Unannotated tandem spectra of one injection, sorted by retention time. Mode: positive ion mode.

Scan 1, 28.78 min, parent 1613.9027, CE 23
m_z <- c(209.208, 338.466, 1277.283, 1323.582, 1503.397)
I <- c(759, 925, 977, 970, 999)

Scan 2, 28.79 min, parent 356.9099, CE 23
m_z <- c(56.012, 76.889, 148.972, 211.848, 287.007)
I <- c(763, 746, 871, 690, 999)

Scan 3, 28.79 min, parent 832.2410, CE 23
m_z <- c(87.985, 88.978, 133.991, 167.056, 169.006, 221.085, 281.051, 299.062, 355.070, 359.025, 415.034, 418.755, 429.089, 436.534, 453.497, 564.085, 735.443, 737.360)
I <- c(77, 98, 88, 85, 94, 127, 112, 194, 999, 95, 91, 83, 178, 99, 88, 83, 91, 87)

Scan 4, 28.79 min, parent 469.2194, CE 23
m_z <- c(146.926, 194.784, 236.216, 281.276, 301.096, 302.287, 310.206, 317.156, 326.687, 442.782, 469.220)
I <- c(341, 344, 341, 318, 367, 324, 345, 327, 336, 326, 999)

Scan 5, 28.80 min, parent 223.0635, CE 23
m_z <- c(50.102, 74.175, 110.915, 151.389, 153.686, 223.064)
I <- c(196, 192, 200, 178, 175, 999)

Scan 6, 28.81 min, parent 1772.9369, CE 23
m_z <- c(160.008, 245.202, 252.828, 387.863, 389.786, 396.677, 436.958, 459.387, 863.362, 1121.461, 1432.223)
I <- c(821, 999, 775, 817, 782, 824, 824, 810, 936, 956, 913)

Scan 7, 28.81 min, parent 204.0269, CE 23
m_z <- c(76.970, 83.876, 103.915, 204.027)
I <- c(111, 117, 112, 999)

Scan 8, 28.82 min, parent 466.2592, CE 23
m_z <- c(50.447, 54.295, 57.348, 83.660, 88.833, 341.706, 379.264, 420.271)
I <- c(802, 999, 784, 813, 791, 902, 830, 931)

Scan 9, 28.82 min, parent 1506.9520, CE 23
m_z <- c(156.521, 172.060, 395.684, 509.245, 558.201, 1133.746, 1281.315, 1360.789)
I <- c(869, 809, 906, 895, 999, 909, 919, 941)

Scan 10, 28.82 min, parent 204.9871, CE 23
m_z <- c(71.017, 88.978, 89.081, 204.987)
I <- c(90, 124, 90, 999)

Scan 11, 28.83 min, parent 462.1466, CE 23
m_z <- c(89.976, 95.026, 295.035, 333.183, 351.181, 430.872, 441.406)
I <- c(804, 844, 817, 750, 999, 853, 938)

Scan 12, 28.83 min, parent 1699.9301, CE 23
m_z <- c(190.134, 202.066, 203.085, 205.398, 472.371, 963.425)
I <- c(266, 359, 999, 278, 242, 308)

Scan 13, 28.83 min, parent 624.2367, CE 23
m_z <- c(67.016, 95.086, 95.959, 295.104, 559.674)
I <- c(731, 760, 718, 999, 793)

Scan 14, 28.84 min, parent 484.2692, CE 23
m_z <- c(63.023, 132.023, 165.087, 242.983, 243.205, 338.806, 484.273)
I <- c(652, 578, 582, 606, 510, 639, 999)

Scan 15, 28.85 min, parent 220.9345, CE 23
m_z <- c(90.977, 97.081, 124.094, 167.164, 172.948)
I <- c(999, 155, 164, 148, 208)

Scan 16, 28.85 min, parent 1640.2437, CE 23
m_z <- c(162.606, 225.714, 322.255, 419.930, 510.470, 747.346, 758.228, 989.720)
I <- c(875, 817, 775, 935, 790, 999, 831, 971)

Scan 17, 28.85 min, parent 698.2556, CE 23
m_z <- c(141.830, 159.051, 202.066, 239.095, 295.103, 347.064, 369.123, 420.690, 501.147)
I <- c(320, 297, 639, 629, 999, 365, 686, 403, 383)

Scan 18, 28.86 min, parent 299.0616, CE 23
m_z <- c(59.475, 60.850, 66.478, 68.483, 68.701, 93.663, 106.169, 138.934, 202.066)
I <- c(476, 491, 446, 450, 504, 529, 571, 443, 999)

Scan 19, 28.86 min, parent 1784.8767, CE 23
m_z <- c(384.246, 389.823, 411.795, 472.883, 649.588, 1073.024)
I <- c(999, 908, 824, 814, 938, 968)

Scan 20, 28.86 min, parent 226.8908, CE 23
m_z <- c(69.033, 90.953, 98.876, 201.004)
I <- c(919, 999, 920, 909)

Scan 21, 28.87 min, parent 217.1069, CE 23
m_z <- c(52.964, 75.974, 93.010, 121.138, 155.070, 198.032, 217.108)
I <- c(200, 198, 226, 206, 271, 175, 999)

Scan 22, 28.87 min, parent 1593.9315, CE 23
m_z <- c(187.763, 223.427, 237.791, 247.943, 301.739, 586.009, 989.300, 1075.821, 1191.759, 1451.943)
I <- c(921, 999, 954, 861, 873, 904, 983, 973, 897, 983)

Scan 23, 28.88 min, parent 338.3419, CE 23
m_z <- c(51.987, 206.172, 208.864, 259.133, 338.341)
I <- c(436, 429, 594, 433, 999)

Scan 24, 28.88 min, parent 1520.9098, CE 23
m_z <- c(165.243, 204.349, 236.217, 399.903, 475.144, 493.505, 555.096, 847.307)
I <- c(864, 951, 890, 974, 839, 938, 957, 999)

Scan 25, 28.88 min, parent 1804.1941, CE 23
m_z <- c(160.150, 174.978, 217.099, 259.801, 373.798, 383.030, 392.088, 398.090, 510.766, 1427.224)
I <- c(963, 835, 907, 945, 939, 896, 999, 864, 997, 983)

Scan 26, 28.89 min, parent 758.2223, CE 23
m_z <- c(95.898, 149.045, 167.056, 171.143, 221.085, 225.043, 239.095, 281.052, 295.103, 299.062, 341.018, 355.070, 359.030, 415.037, 429.089, 503.107, 660.943, 758.223)
I <- c(48, 108, 103, 48, 188, 77, 168, 260, 134, 999, 74, 356, 358, 414, 563, 558, 54, 80)

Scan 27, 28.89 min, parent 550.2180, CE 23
m_z <- c(82.452, 92.398, 107.374, 116.442, 126.563, 135.530, 169.584, 248.577, 432.918, 517.800, 528.363)
I <- c(838, 840, 779, 999, 740, 742, 901, 779, 846, 854, 823)

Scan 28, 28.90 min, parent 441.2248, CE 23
m_z <- c(144.814, 147.016, 187.171, 256.930, 318.827, 441.225)
I <- c(34, 36, 40, 42, 39, 999)

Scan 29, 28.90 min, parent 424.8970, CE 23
m_z <- c(51.039, 109.952, 154.902, 304.361, 314.066)
I <- c(999, 888, 996, 950, 978)

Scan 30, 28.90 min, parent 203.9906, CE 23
m_z <- c(46.146, 46.878, 47.766, 49.713, 50.272, 50.389, 58.378, 59.254, 60.271, 60.833, 66.501, 73.503, 78.475, 103.767, 132.722, 134.784, 203.990)
I <- c(126, 128, 139, 149, 119, 126, 139, 123, 120, 127, 138, 122, 140, 134, 148, 121, 999)

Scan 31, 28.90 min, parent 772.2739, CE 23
m_z <- c(80.948, 150.807, 210.084, 281.865, 295.104, 369.121, 611.629, 746.493)
I <- c(999, 586, 815, 623, 694, 726, 656, 705)

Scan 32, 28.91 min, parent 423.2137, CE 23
m_z <- c(58.345, 65.344, 65.479, 107.819, 272.615, 423.214)
I <- c(93, 100, 87, 114, 87, 999)

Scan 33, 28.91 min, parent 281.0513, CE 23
m_z <- c(163.910, 235.038, 236.970, 281.052)
I <- c(618, 595, 587, 999)

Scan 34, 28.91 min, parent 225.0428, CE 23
m_z <- c(51.999, 71.890, 85.087, 225.043)
I <- c(329, 280, 280, 999)

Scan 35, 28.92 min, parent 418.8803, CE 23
m_z <- c(118.077, 129.140, 139.920, 145.037, 338.004, 388.135)
I <- c(867, 999, 938, 804, 912, 930)

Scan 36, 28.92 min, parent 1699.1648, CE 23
m_z <- c(179.448, 207.096, 226.784, 263.115, 263.288, 275.817, 284.739, 710.731, 841.693, 1031.061, 1597.295)
I <- c(821, 884, 844, 813, 999, 926, 827, 959, 863, 939, 859)

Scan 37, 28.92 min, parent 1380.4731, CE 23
m_z <- c(164.995, 272.335, 512.784, 544.308, 964.320, 1237.473)
I <- c(947, 893, 921, 919, 839, 999)

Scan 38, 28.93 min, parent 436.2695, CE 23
m_z <- c(51.809, 51.865, 57.148, 60.383, 62.710, 71.881, 96.207, 116.589, 123.195)
I <- c(812, 811, 863, 882, 911, 826, 717, 999, 833)

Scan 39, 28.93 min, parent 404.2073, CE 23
m_z <- c(96.911, 236.874, 255.174, 264.979)
I <- c(810, 999, 848, 869)

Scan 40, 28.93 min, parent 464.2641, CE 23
m_z <- c(146.838, 156.961, 157.870, 241.053, 404.411, 433.453)
I <- c(883, 999, 903, 832, 850, 826)

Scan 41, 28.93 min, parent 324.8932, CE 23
m_z <- c(62.681, 77.822, 88.285, 88.978, 150.835, 256.905)
I <- c(999, 820, 780, 818, 823, 779)

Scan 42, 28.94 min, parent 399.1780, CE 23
m_z <- c(167.047, 211.756, 275.243, 326.724, 399.178)
I <- c(23, 23, 23, 27, 999)

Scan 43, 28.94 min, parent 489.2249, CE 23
m_z <- c(79.094, 103.965, 111.988, 202.066, 418.997, 470.226, 489.226)
I <- c(68, 60, 71, 103, 87, 68, 999)

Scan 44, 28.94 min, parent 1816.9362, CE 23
m_z <- c(160.929, 176.216, 467.531, 487.706, 738.757)
I <- c(794, 764, 807, 814, 999)

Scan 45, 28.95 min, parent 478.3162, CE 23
m_z <- c(69.893, 131.870, 166.049, 201.190, 268.912)
I <- c(779, 999, 888, 819, 831)

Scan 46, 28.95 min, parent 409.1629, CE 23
m_z <- c(103.952, 141.069, 191.077, 202.065, 409.163)
I <- c(343, 301, 250, 437, 999)

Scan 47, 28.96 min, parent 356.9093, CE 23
m_z <- c(94.024, 96.050, 155.195, 273.087)
I <- c(844, 885, 767, 999)

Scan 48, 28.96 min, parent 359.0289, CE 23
m_z <- c(75.620, 84.733, 91.780, 93.802, 96.512, 114.497, 154.001, 170.580, 351.377)
I <- c(776, 758, 743, 656, 705, 999, 700, 668, 996)

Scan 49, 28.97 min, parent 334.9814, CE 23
m_z <- c(191.083, 201.070, 202.089, 205.023, 292.967)
I <- c(561, 516, 999, 690, 467)

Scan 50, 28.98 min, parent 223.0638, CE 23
m_z <- c(53.961, 57.549, 59.374, 92.647, 95.404, 95.827, 103.842, 120.477, 223.064)
I <- c(221, 232, 279, 207, 235, 205, 226, 237, 999)

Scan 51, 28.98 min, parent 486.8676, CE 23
m_z <- c(75.057, 76.089, 228.935, 232.047, 316.827)
I <- c(852, 999, 972, 898, 913)

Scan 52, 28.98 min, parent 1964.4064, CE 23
m_z <- c(151.236, 206.293, 245.026, 491.026, 677.594, 1059.292, 1424.194)
I <- c(718, 778, 999, 739, 968, 828, 827)

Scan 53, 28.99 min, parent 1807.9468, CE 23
m_z <- c(197.991, 224.532, 249.992, 474.560, 486.466, 489.357, 524.969, 1420.600, 1425.572)
I <- c(731, 731, 693, 999, 714, 784, 868, 863, 780)

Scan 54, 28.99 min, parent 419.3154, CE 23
m_z <- c(55.940, 68.927, 74.033, 78.106, 80.868)
I <- c(878, 999, 914, 825, 836)

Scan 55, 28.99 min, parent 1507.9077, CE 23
m_z <- c(199.642, 202.066, 216.859, 276.188, 290.914, 795.485, 992.358, 1259.310, 1489.468)
I <- c(473, 999, 515, 532, 615, 536, 629, 565, 831)

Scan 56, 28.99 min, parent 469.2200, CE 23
m_z <- c(55.038, 322.057, 452.471, 469.220)
I <- c(260, 213, 261, 999)

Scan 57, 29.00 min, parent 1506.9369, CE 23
m_z <- c(171.790, 177.454, 184.583, 223.133, 380.214, 452.319, 500.281, 1439.923)
I <- c(865, 882, 914, 830, 999, 924, 887, 975)

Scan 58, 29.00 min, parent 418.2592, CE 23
m_z <- c(71.460, 72.446, 89.261, 90.181, 92.552, 106.392, 108.729, 128.617, 130.778, 222.953, 228.459)
I <- c(850, 750, 685, 819, 775, 826, 999, 808, 717, 793, 785)

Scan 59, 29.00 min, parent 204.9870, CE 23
m_z <- c(56.949, 59.059, 60.071, 84.960, 88.978, 99.036, 165.159, 204.987)
I <- c(96, 113, 90, 101, 137, 92, 93, 999)

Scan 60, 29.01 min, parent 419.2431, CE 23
m_z <- c(56.034, 77.005, 88.978, 277.204)
I <- c(826, 885, 824, 999)

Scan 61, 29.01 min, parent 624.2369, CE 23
m_z <- c(84.108, 143.144, 183.051, 185.887, 221.084, 241.747, 401.378, 426.347, 488.983)
I <- c(802, 796, 728, 787, 999, 730, 797, 897, 762)

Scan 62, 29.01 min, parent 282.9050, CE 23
m_z <- c(71.100, 75.006, 154.034, 181.843, 244.769, 250.824)
I <- c(929, 918, 881, 999, 870, 964)

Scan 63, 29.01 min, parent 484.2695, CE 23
m_z <- c(75.046, 78.081, 90.863, 217.058)
I <- c(967, 860, 999, 987)

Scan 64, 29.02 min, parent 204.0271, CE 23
m_z <- c(88.978, 178.781, 202.066, 204.027)
I <- c(141, 106, 209, 999)

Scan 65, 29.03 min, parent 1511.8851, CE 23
m_z <- c(218.506, 960.553, 1187.761, 1247.800, 1335.536)
I <- c(742, 868, 803, 914, 999)

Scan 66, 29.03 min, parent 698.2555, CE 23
m_z <- c(165.887, 172.133, 221.085, 240.883, 295.105, 369.122)
I <- c(381, 385, 538, 415, 724, 999)

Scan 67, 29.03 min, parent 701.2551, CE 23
m_z <- c(103.091, 142.931, 243.216, 436.421, 469.250, 695.230)
I <- c(866, 758, 999, 806, 852, 885)

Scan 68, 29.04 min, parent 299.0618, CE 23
m_z <- c(120.934, 137.980, 186.234, 299.062)
I <- c(717, 618, 560, 999)

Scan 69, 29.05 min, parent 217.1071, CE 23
m_z <- c(124.944, 155.070, 217.106)
I <- c(225, 256, 999)

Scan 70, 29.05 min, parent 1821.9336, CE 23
m_z <- c(178.258, 338.523, 458.422, 463.786, 511.198, 682.793, 690.834, 696.048, 700.117, 814.833, 820.434, 1011.347, 1782.841)
I <- c(857, 771, 809, 773, 938, 775, 804, 999, 800, 880, 799, 833, 973)

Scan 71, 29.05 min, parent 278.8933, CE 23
m_z <- c(53.452, 70.546, 82.143, 83.804, 85.564, 96.126, 135.756, 143.326, 146.753, 201.753)
I <- c(789, 971, 875, 860, 849, 999, 893, 891, 983, 897)

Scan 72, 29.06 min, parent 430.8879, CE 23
m_z <- c(168.813, 360.030, 361.026)
I <- c(343, 554, 999)

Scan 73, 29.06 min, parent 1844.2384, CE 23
m_z <- c(220.161, 280.416, 303.960, 392.678)
I <- c(848, 785, 839, 999)

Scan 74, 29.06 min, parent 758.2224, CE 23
m_z <- c(149.045, 167.055, 202.089, 221.085, 225.043, 239.096, 281.051, 295.104, 299.062, 341.018, 355.070, 359.028, 369.122, 415.036, 429.089, 480.061, 503.108, 758.221)
I <- c(107, 90, 76, 96, 67, 132, 285, 107, 999, 54, 318, 408, 60, 389, 484, 50, 498, 58)

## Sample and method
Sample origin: Homo sapiens
Instrument: Thermo Orbitrap Exploris 240
This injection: treatment: mock infection; time: 72 hours post infection; strain: HFF-hTERT fibroblasts; material: cultured fibroblast cells; infection status: Uninfected
Project: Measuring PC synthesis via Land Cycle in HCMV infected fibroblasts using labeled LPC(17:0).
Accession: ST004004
